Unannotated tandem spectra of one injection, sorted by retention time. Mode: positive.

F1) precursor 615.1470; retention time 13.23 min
# s (>20%)
615.1461
# w (<5%)
73.0461	88.0251	116.0544	174.1291	208.0932	267.0117	269.0034	283.0545	383.3221

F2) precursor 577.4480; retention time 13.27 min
# s (>20%)
81.0714	95.0873	155.1455	174.1312	185.1570	267.0038	281.0508	383.3188
# m (5-20%)
73.0478	85.1026	147.0699	149.0470	167.9971	214.1573	355.0788	384.3195	405.2993	406.2979

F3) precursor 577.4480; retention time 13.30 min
# s (>20%)
81.0729	85.1040	95.0885	155.1458	167.9966	185.1557	267.0063	383.3187	405.3021	449.2922	537.3475	577.4484
# m (5-20%)
147.0692	174.1310	337.1972	365.1973	383.2102	538.3475

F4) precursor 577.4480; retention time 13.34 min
# s (>20%)
81.0730	95.0872	155.1462	174.1306	185.1564	383.3200	449.2897	537.3451
# m (5-20%)
73.0491	137.1328	167.9972	175.1319	333.2370	337.2083	365.1934	384.3310	405.2959	450.2909

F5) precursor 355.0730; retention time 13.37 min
# s (>20%)
73.0493	174.1276	244.1111	250.9703	252.9554	258.1342	260.1475	267.0020	272.1453	286.1628	300.1809	302.1908	314.1996	315.2058
# m (5-20%)
178.9692	268.0035	301.1742	324.9877

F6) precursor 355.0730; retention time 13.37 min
# s (>20%)
73.0492	116.0566	204.0839	246.1263	250.9663	252.9557	258.1316	260.1311	267.0022	268.0044	268.9943	272.1428	274.1601	288.1786	300.1732	302.1951	315.2044	324.9897

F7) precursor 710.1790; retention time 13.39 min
# s (>20%)
710.1724
# m (5-20%)
347.2234
# w (<5%)
174.1293	403.2488	683.4985	708.1731

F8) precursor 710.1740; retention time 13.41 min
# s (>20%)
347.2231	710.1729
# m (5-20%)
174.1306	348.2312	403.2472	683.4879	684.4910
# w (<5%)
319.2232	404.2564

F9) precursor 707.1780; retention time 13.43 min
# s (>20%)
707.1740
# w (<5%)
165.0947	174.1319	215.1621	242.0544	244.0525	267.0002	283.0466	291.2381	347.2534	357.0753	428.8734	561.7988

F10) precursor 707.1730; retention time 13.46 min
# s (>20%)
707.1748
# m (5-20%)
174.1304
# w (<5%)
88.0218	214.1568	255.1562	292.2385	298.0319	344.0230	347.2083	347.2523	348.2480	354.3723	393.1489	432.0914	435.2294	447.1241	465.1116	695.3248

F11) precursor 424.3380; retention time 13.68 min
# s (>20%)
137.0987	165.0939
# m (5-20%)
79.0567	81.0722	91.0568	93.0726	95.0879	107.0879	109.1039	119.0882	121.1033	164.0863	166.0975	203.1101	205.1255
# w (<5%)
105.0726	121.0673

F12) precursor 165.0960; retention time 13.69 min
# s (>20%)
77.0416	79.0580	91.0556	107.0524	121.0684	122.0755
# m (5-20%)
67.0576	81.0713	93.0716	103.0581	104.0650	109.1046	115.0563	118.0975	119.0847	124.0866	135.0171	137.1012

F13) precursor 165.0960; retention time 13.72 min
# s (>20%)
77.0426	91.0573	107.0522
# m (5-20%)
65.0429	78.0525	79.0516	79.0579	93.0756	103.0574	104.0614	108.0537	115.0559	119.0876	121.0676	122.0750
# w (<5%)
81.0765	94.0768	137.0962

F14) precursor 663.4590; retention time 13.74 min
# s (>20%)
327.0810	383.1435	439.2070	495.2699	496.2744
# m (5-20%)
384.1469	440.2097	551.3329
# w (<5%)
328.0812

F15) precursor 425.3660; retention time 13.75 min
# s (>20%)
165.0937	166.0973	425.3647
# m (5-20%)
81.0724	95.0878	109.1037	136.0920	137.0979	138.1029	164.0849	203.1094	205.1262
# w (<5%)
105.0716	107.0859	110.1076	119.0857	121.0680	122.0774

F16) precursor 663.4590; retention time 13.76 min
# s (>20%)
327.0811	383.1433	439.2065	440.2099	495.2702	496.2744
# m (5-20%)
384.1467	551.3328
# w (<5%)
328.0830

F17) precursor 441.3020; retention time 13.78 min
# s (>20%)
171.0134	200.0674
# m (5-20%)
102.9496	103.9545	130.9926	132.0067	199.0596	239.0735	267.1187
# w (<5%)
91.0574	149.0471	172.0296

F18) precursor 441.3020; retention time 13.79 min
# s (>20%)
171.0122	200.0689
# m (5-20%)
95.0926	102.9520	111.1223	130.9950	132.0010	174.1258	198.1375	216.1404	239.0795	289.1768	313.1751	321.1558	327.1913	387.2540	396.2563	414.2716

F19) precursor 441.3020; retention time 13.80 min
# s (>20%)
171.0121	200.0599
# m (5-20%)
79.0609	91.0577	93.0708	101.0017	102.9495	103.9560	167.9939	173.9929	174.1276	198.0491	199.0593	315.1683	369.2419	370.2065	385.2317	413.2505

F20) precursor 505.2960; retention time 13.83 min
# s (>20%)
200.0645	267.1182	471.3093	472.3134	473.3087
# m (5-20%)
132.0022	135.1197	197.0426	198.0490	199.0553	201.0609	202.0620	211.0573	265.1040	269.1215	335.1763	474.3113
# w (<5%)
333.1676

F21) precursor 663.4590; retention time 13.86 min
# s (>20%)
327.0818	383.1446	439.2071	440.2114	495.2704	496.2744
# m (5-20%)
384.1472	551.3335
# w (<5%)
328.0845	552.3375

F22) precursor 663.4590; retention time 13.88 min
# s (>20%)
327.0816	383.1441	439.2071	440.2104	495.2701	496.2732
# m (5-20%)
384.1465	551.3318	552.3316
# w (<5%)
328.0837

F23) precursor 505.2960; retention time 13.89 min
# s (>20%)
200.0645	471.3087	472.3117	473.3079
# m (5-20%)
132.0021	197.0417	198.0504	199.0559	201.0626	202.0636	265.1049	267.1180	269.1207	335.1715	474.3105
# w (<5%)
133.9994	211.0564	281.1305

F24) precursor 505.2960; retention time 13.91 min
# s (>20%)
200.0646	471.3090	472.3123	473.3073
# m (5-20%)
132.0020	135.1198	197.0387	198.0479	199.0553	202.0620	265.1042	267.1155	269.1220	474.3101
# w (<5%)
201.0686	211.0579	337.1898	505.3028

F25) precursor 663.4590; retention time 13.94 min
# s (>20%)
327.0812	383.1439	439.2075	495.2704	496.2751
# m (5-20%)
384.1477	440.2121	551.3345

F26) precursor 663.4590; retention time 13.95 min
# s (>20%)
327.0804	383.1444	439.2091	495.2720	496.2754
# m (5-20%)
384.1473	440.2123	551.3315
# w (<5%)
174.1329	441.2115

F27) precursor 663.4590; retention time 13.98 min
# s (>20%)
327.0827	383.1444	439.2070	495.2707	496.2764
# m (5-20%)
384.1515	440.2096	551.3354

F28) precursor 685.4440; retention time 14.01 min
# s (>20%)
685.4454
# m (5-20%)
373.2821
# w (<5%)
116.0572	165.1297	174.1333	271.0891	289.2243	291.2363	305.2528	305.9914	318.1884	365.2054	373.2596	419.2840	517.3093	597.3569	598.3315	615.7750

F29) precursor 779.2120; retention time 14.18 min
# s (>20%)
779.2133
# m (5-20%)
175.1377	227.2053	469.3418
# w (<5%)
114.0555	169.0594	174.1325	282.0526	316.2150	343.0058	372.2614	386.2711	387.2856	391.2523	473.3478	584.3715	720.5479	764.3651

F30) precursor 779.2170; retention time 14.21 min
# s (>20%)
779.2138
# m (5-20%)
174.1243	227.2059	469.3394
# w (<5%)
185.1353	213.9570	214.1535	306.1084	308.2592	370.2245	388.2823	432.2690	546.4730	567.3485	597.4457	605.5676	721.4573	760.4169

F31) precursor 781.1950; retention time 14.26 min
# s (>20%)
781.1945
# w (<5%)
174.1292	469.3385	470.3459

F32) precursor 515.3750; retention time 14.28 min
# s (>20%)
287.1654	515.3755
# m (5-20%)
134.0629	136.0421	404.1274
# w (<5%)
91.0552	229.1286	288.1684	405.1312

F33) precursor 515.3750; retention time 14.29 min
# s (>20%)
287.1654	515.3754
# m (5-20%)
134.0641	136.0415	404.1282
# w (<5%)
91.0555	137.0455	229.1225	281.0555	288.1685	405.1269

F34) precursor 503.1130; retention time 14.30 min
# s (>20%)
147.0690	149.0479	200.0672	265.0257	281.0549	282.0529	326.9714
# m (5-20%)
73.0482	132.0040	148.0712	157.0047	214.0407	223.0857	248.9922	266.0229	283.0514	327.9711	487.3002

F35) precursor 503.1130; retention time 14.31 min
# s (>20%)
147.0690	149.0467	200.0628	265.0245	281.0539
# m (5-20%)
73.0496	174.1307	199.0598	214.0451	221.0917	248.9869	266.0275	267.0128	282.0552	283.0544	326.9647	417.2548	487.2995

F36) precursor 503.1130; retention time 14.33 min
# s (>20%)
147.0697	149.0478	174.1291	200.0642	265.0240	281.0546	283.0538	326.9678	471.2827	487.3022
# m (5-20%)
73.0509	132.0007	153.8948	207.0299	213.0395	221.0889	471.3065	491.3433

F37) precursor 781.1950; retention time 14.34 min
# s (>20%)
781.1946
# w (<5%)
469.3395

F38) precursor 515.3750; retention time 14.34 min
# s (>20%)
287.1655	515.3752
# w (<5%)
91.0579	134.0633	136.0422	229.1211	230.1259	265.0131	288.1656	404.1198

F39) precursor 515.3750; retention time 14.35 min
# s (>20%)
515.3754
# m (5-20%)
287.1665
# w (<5%)
92.0630	134.0655	136.0433	144.0810	174.1288	191.1589	212.1464	214.1599	229.1272	230.1318	247.2035	281.0542	288.1678	321.1717	326.9741	342.7268

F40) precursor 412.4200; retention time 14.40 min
# s (>20%)
212.2411	230.2514
# m (5-20%)
227.2036	231.2544

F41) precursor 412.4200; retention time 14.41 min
# s (>20%)
212.2397	230.2518
# m (5-20%)
227.2050	231.2543
# w (<5%)
213.2450	394.4108

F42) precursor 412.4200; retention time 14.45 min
# s (>20%)
212.2405	230.2519
# m (5-20%)
227.2033	231.2554
# w (<5%)
95.0876

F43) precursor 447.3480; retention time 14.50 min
# s (>20%)
149.0274
# m (5-20%)
73.0499	75.0399	147.0671	148.0601	148.0787	150.0311	151.0514	173.0175	174.1313	175.1372	207.0408	207.0872	209.0295	227.0504	242.0506	415.2373	447.3493

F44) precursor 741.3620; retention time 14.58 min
# s (>20%)
569.4518	726.5402	727.5510
# m (5-20%)
113.0224	174.1333	214.1625	281.0536	286.0683	464.3138	497.0204	518.4725	554.4301	671.5169	708.5353	709.4806	723.5518	725.5140	728.5637

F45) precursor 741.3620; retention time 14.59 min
# s (>20%)
174.1281	198.1205	214.1595	281.0548	307.2182	321.1587	385.2697	464.3143	478.3351	569.4488	708.5026	709.4682	722.5386	723.5323	724.5466	726.5110	726.5422	727.5419

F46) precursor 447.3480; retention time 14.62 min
# s (>20%)
121.0263	149.0256	172.1147	447.3534
# m (5-20%)
73.0497	102.0376	140.0795	149.1329	151.1015	159.1137	167.9985	202.0070	207.0564	214.1649	234.1249	247.1564	344.2258	369.0714

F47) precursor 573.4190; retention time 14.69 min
# s (>20%)
345.2078	573.4182
# m (5-20%)
287.1662	346.2100

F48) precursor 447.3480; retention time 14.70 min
# s (>20%)
149.0255	447.3528
# m (5-20%)
121.0329	130.0679	150.0306	419.7390

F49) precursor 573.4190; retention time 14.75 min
# s (>20%)
345.2066	573.4168
# m (5-20%)
287.1642	346.2079
# w (<5%)
167.9966	303.1568	323.1794	382.0885

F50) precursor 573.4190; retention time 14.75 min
# s (>20%)
345.2057	573.4175
# m (5-20%)
287.1661
# w (<5%)
288.1681	303.1584	314.0353	346.2091

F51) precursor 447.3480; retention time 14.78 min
# s (>20%)
447.3520
# m (5-20%)
102.9615	105.0722	148.0244	149.0265	158.0955	180.1492	199.0590	206.1228	244.0516	255.0700	293.0386	321.2168	322.2072	337.1748	374.3651	417.2985	424.0298

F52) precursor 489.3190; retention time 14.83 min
# s (>20%)
132.0017	197.0412	199.0515	200.0643	202.0639	447.3478	471.3084	472.3126	473.3059	489.3181
# m (5-20%)
134.0000	198.0490	201.0611	215.0530	265.1051	267.1118	448.3502	474.3083

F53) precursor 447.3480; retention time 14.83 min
# s (>20%)
447.3510
# m (5-20%)
73.0511	109.1040	116.0564	149.0262	321.2144	341.0043	372.1976
# w (<5%)
149.0528	151.0749	169.1056	177.0568	199.0623	207.0857	209.0390	214.1570	266.1238	290.1717

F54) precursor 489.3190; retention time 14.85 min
# s (>20%)
200.0640	447.3478	448.3508	471.3083	473.3086	489.3172
# m (5-20%)
132.0010	134.0000	197.0406	198.0498	199.0550	201.0604	202.0624	265.1028	267.1155	449.3506	472.3134
# w (<5%)
135.1174

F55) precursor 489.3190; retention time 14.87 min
# s (>20%)
200.0636	447.3496	448.3518	471.3083
# m (5-20%)
132.0022	197.0423	199.0543	202.0617	472.3105	473.3065	489.3194
# w (<5%)
198.0478	201.0575	265.1074	321.2058	449.3590

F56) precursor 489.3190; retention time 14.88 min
# s (>20%)
200.0630	447.3494	448.3517	471.3094
# m (5-20%)
132.0023	202.0627	449.3592	472.3110	473.3102	489.3174
# w (<5%)
197.0386	198.0504	199.0560	201.0640

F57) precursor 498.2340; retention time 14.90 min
# s (>20%)
88.0237	116.0552
# m (5-20%)
117.0566	200.0620	206.0230	335.1775	347.1855	349.2025	350.2018	381.1709
# w (<5%)
132.0029	202.0623	411.2256

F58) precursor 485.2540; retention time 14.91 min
# s (>20%)
186.0497	323.1815	325.1815	447.3493
# m (5-20%)
130.9947	188.0471	200.0646	321.1646	324.1863	485.2574

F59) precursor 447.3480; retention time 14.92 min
# s (>20%)
321.2003	447.3502
# m (5-20%)
73.0511	116.0520	147.0711	175.1395	326.9828	364.1655
# w (<5%)
151.0490	153.0519	198.1342	207.0361	207.0800	209.0309	225.0146	287.1696	360.2116	442.7888

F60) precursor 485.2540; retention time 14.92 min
# s (>20%)
186.0489	323.1826	325.1827	447.3495
# m (5-20%)
130.9937	188.0489	200.0661	321.1677	324.1872	485.2495
# w (<5%)
199.0567

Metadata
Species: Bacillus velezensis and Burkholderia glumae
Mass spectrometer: Xevo G2 Q-Tof
Study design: Bacillus velezensis was grown alone and in co-culture with the pathogens Burkholderia glumae, Gaeumannomyces graminis and Rhizoctonia solani on LB or PDA. Extracts from monocultures, co-culture zones and interaction zones were compared with medium blanks to study metabolites produced during antagonism.
Preparation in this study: Extracts from agar cultures analysed by LC-MS on a Xevo G2 Q-Tof, centroid data; three injections per sample.
Treatment: co-culture with B. glumae
Setting: co-culture zone, pathogen side
Study: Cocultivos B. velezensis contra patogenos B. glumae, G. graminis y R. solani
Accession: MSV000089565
